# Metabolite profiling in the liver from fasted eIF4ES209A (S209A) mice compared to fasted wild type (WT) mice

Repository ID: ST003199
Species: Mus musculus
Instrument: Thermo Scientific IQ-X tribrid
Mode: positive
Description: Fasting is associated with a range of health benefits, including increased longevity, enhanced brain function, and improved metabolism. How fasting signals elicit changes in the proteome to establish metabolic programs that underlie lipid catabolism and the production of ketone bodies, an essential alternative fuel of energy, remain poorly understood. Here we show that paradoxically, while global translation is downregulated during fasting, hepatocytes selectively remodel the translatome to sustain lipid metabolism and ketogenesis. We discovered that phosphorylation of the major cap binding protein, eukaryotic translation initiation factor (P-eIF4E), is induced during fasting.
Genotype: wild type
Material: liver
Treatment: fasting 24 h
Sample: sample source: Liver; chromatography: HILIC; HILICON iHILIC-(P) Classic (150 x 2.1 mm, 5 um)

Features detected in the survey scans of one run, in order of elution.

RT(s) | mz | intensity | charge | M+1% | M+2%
780 | 194.154 | 1.3e5 | - | - | -
780 | 125.071 | 1.2e5 | - | - | -
780 | 99.055 | 1.1e5 | - | - | -
780 | 870.417 | 1.0e5 | - | - | -
780 | 864.127 | 9.6e4 | - | - | -
780 | 198.124 | 8.9e4 | - | - | -
780 | 400.245 | 8.1e4 | - | - | -
780 | 142.948 | 6.0e4 | - | - | -
780 | 288.254 | 5.8e4 | - | - | -
780 | 96.044 | 5.6e4 | - | - | -
780 | 166.098 | 5.6e4 | - | - | -
780 | 991.743 | 5.4e4 | - | - | -
780 | 941.168 | 5.0e4 | - | - | -
780 | 228.232 | 4.9e4 | - | - | -
780 | 333.169 | 4.9e4 | - | - | -
780 | 200.184 | 4.2e4 | - | - | -
780 | 228.196 | 4.0e4 | - | - | -
783 | 212.086 | 4.1e4 | - | - | -
787 | 337.900 | 2.2e5 | - | - | -
787 | 810.564 | 7.1e4 | - | - | -
787 | 783.612 | 4.7e4 | - | - | -
787 | 839.442 | 4.5e4 | - | - | -
787 | 839.549 | 4.4e4 | - | - | -
787 | 783.544 | 3.8e4 | - | - | -
788 | 903.976 | 1.5e5 | - | - | -
788 | 97.991 | 1.1e5 | - | - | -
788 | 149.023 | 8.7e4 | - | - | -
788 | 83.060 | 7.9e4 | - | - | -
788 | 881.719 | 7.7e4 | - | - | -
788 | 940.053 | 7.6e4 | - | - | -
788 | 163.133 | 6.3e4 | - | - | -
788 | 826.769 | 6.2e4 | - | - | -
788 | 839.691 | 6.0e4 | - | - | -
788 | 127.050 | 5.8e4 | - | - | -
788 | 826.935 | 5.5e4 | - | - | -
788 | 827.019 | 4.9e4 | - | - | -
788 | 200.128 | 4.4e4 | - | - | -
788 | 342.855 | 4.3e4 | - | - | -
788 | 940.173 | 3.9e4 | - | - | -
788 | 145.134 | 3.9e4 | - | - | -
